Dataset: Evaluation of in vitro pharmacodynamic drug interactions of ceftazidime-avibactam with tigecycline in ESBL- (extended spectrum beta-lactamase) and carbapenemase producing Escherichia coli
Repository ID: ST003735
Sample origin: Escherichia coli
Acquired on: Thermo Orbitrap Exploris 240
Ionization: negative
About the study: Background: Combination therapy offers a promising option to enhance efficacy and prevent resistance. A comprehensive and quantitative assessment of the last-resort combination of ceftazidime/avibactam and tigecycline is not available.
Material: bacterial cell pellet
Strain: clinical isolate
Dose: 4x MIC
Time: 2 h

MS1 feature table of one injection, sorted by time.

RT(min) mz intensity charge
8.07 314.885 6.5e4 -
8.07 608.815 6.2e4 -
8.08 61.018 2.0e6 -
8.08 156.987 5.9e5 -
8.08 622.831 2.9e5 1
8.08 314.980 1.8e5 -
8.08 230.923 1.5e5 -
8.08 430.873 9.7e4 -
8.08 118.931 8.8e4 -
8.08 435.952 7.8e4 -
8.10 436.906 8.3e5 1
8.10 328.901 8.0e5 1
8.10 426.878 7.6e5 1
8.10 524.854 5.0e5 1
8.10 299.002 3.4e5 1
8.10 396.980 2.6e5 -
8.10 494.957 2.2e5 1
8.10 630.901 1.7e5 1
8.10 510.934 1.7e5 -
8.10 552.894 1.7e5 1
8.10 436.946 1.5e5 -
8.10 453.897 1.1e5 -
8.10 820.782 8.6e4 -
8.10 528.850 8.3e4 -
8.10 510.839 7.9e4 -
8.10 608.911 7.6e4 -
8.10 355.920 7.1e4 -
8.10 337.975 6.8e4 -
8.11 646.875 1.4e6 1
8.11 338.929 9.1e5 1
8.11 744.852 4.9e5 1
8.11 534.883 4.4e5 1
8.11 632.860 2.5e5 1
8.11 454.918 1.9e5 1
8.11 842.829 1.7e5 1
8.11 356.941 1.6e5 -
8.11 720.807 1.4e5 1
8.11 730.836 1.2e5 -
8.11 732.835 9.3e4 -
8.11 412.862 9.2e4 -
8.11 818.785 8.1e4 -
8.11 332.896 7.8e4 -
8.11 748.849 7.5e4 -
8.11 626.826 7.1e4 -
8.12 240.952 2.5e5 -
8.12 650.872 9.8e4 -
8.12 408.912 9.2e4 -
8.12 128.960 7.5e4 -
8.12 506.888 6.7e4 -
8.13 398.978 8.3e4 -
8.13 728.878 8.1e4 -
8.13 592.933 7.3e4 -
8.13 414.860 6.3e4 -
8.14 434.948 6.3e5 -
8.14 336.971 5.6e5 -
8.14 532.925 3.1e5 1
8.14 301.000 8.1e4 -
8.14 397.982 6.8e4 -
8.15 238.994 2.9e5 -
8.15 159.965 1.8e5 -
8.15 156.999 7.6e4 -
8.15 518.909 6.6e4 -
8.17 420.933 1.0e5 -
8.17 322.955 7.1e4 -
8.18 391.153 7.7e4 -
8.20 179.038 1.5e5 -
8.21 221.031 5.2e5 1
8.21 352.213 1.5e5 1
8.21 65.015 1.1e5 -
8.21 235.121 8.2e4 -
8.22 234.976 1.5e5 -
8.22 202.029 1.1e5 -
8.22 313.183 6.6e4 -
8.23 127.001 3.0e5 -
8.23 221.155 7.5e4 -
8.23 194.068 6.4e4 -
8.24 61.018 2.0e6 -
8.24 179.038 1.5e5 -
8.25 134.047 1.0e5 -
8.25 240.970 9.7e4 -
8.26 61.018 1.9e6 -
8.26 61.988 1.5e6 -
8.27 357.090 6.9e4 1
8.29 61.018 2.0e6 -
8.29 61.988 1.7e6 -
8.29 132.868 2.2e5 -
8.31 231.036 8.1e4 -
8.32 61.988 2.0e6 -
8.33 61.018 1.8e6 -
8.33 89.024 7.3e5 -
8.33 156.988 6.8e4 -
8.34 83.025 5.5e5 1
8.34 143.992 1.1e5 -
8.34 105.990 7.8e4 -
8.35 217.003 1.5e6 -
8.35 123.902 1.7e5 -
8.36 89.024 7.3e5 -
8.36 125.900 6.8e4 -
8.37 162.940 4.4e5 -
8.40 83.025 4.5e5 -
8.40 135.921 6.2e4 -
8.41 180.924 1.0e5 -
8.46 137.105 3.1e5 -
8.46 215.033 7.2e4 -
8.47 61.018 1.9e6 1
8.48 187.010 7.2e4 -
8.49 155.874 6.5e4 -
8.50 201.026 1.6e6 -
8.50 141.019 7.5e4 -
8.53 73.030 3.2e5 1
8.54 250.982 8.2e4 -
8.57 61.018 1.9e6 -
8.57 89.024 6.2e5 -
8.60 68.014 6.5e4 -
8.61 65.015 1.6e5 -
8.63 155.002 2.5e5 -
8.64 83.025 3.3e5 -
8.66 134.866 1.2e5 -
8.66 86.000 9.6e4 -
8.69 208.935 1.2e5 -
8.70 132.868 4.7e5 -
8.70 134.865 2.3e5 -
8.70 136.863 1.2e5 -
8.72 174.829 2.0e5 -
8.72 210.932 6.4e4 -
8.73 134.895 2.8e5 -
8.74 170.833 9.5e5 1
8.74 136.863 1.0e5 -
8.74 179.038 1.0e5 -
8.74 116.929 8.5e4 -
8.74 176.826 7.1e4 -
8.75 201.026 1.5e6 -
8.75 168.836 6.5e5 -
8.75 136.892 8.7e4 -
8.75 174.827 7.5e4 -
8.76 194.906 7.8e4 -
8.76 165.019 6.7e4 -
8.78 119.947 2.3e5 -
8.78 121.944 7.4e4 -
8.78 180.924 6.8e4 -
8.79 83.025 5.0e5 -
8.79 244.055 1.7e5 -
8.80 221.031 2.2e6 -
8.80 265.075 2.1e6 1
8.80 61.018 2.1e6 -
8.80 159.078 7.8e5 -
8.80 119.017 5.2e5 -
8.80 299.006 2.7e5 -
8.80 352.213 1.8e5 -
8.81 320.997 4.0e5 -
8.81 241.081 3.8e5 -
8.81 470.988 1.2e5 -
8.82 61.226 7.7e5 -
8.82 141.009 5.4e5 -
8.82 179.038 3.8e5 -
8.82 390.001 2.8e5 -
8.82 381.010 2.0e5 -
8.84 141.012 1.5e6 -
8.84 118.970 7.7e5 -
8.84 567.006 6.4e5 -
8.84 196.994 2.9e5 -
8.84 198.976 2.3e5 -
8.85 608.991 6.2e5 -
8.85 365.032 4.7e5 -
8.85 82.003 2.2e5 -
8.85 611.041 1.5e5 -
8.86 116.973 2.0e6 -
8.86 526.988 9.1e5 1
8.86 79.449 6.2e5 -
8.86 872.538 4.7e5 -
8.86 282.976 4.5e5 -
8.86 690.993 3.7e5 -
8.86 610.988 2.9e5 -
8.86 850.023 2.6e5 -
8.87 209.004 1.8e6 -
8.87 362.982 1.7e6 1
8.87 838.544 1.3e6 -
8.87 444.985 1.2e6 -
8.87 280.979 1.0e6 -
8.87 447.035 6.2e5 -
8.87 96.757 4.3e5 -
8.87 790.033 3.8e5 -
8.87 768.020 3.3e5 -
8.87 749.031 2.7e5 -
8.88 70.338 1.7e6 -
8.88 76.256 4.4e5 -
8.88 446.982 3.8e5 -
8.88 117.258 3.2e5 -
8.88 158.939 2.8e5 -
8.88 137.759 2.8e5 -
8.88 457.019 2.2e5 -
8.88 772.996 2.2e5 -
8.89 797.542 1.1e6 -
8.89 463.013 2.7e5 -
8.89 375.016 2.6e5 -
8.89 574.993 2.3e5 -
8.90 879.546 1.3e6 -
8.90 756.541 4.4e5 2
8.91 756.039 1.4e6 1
8.91 305.034 1.2e6 -
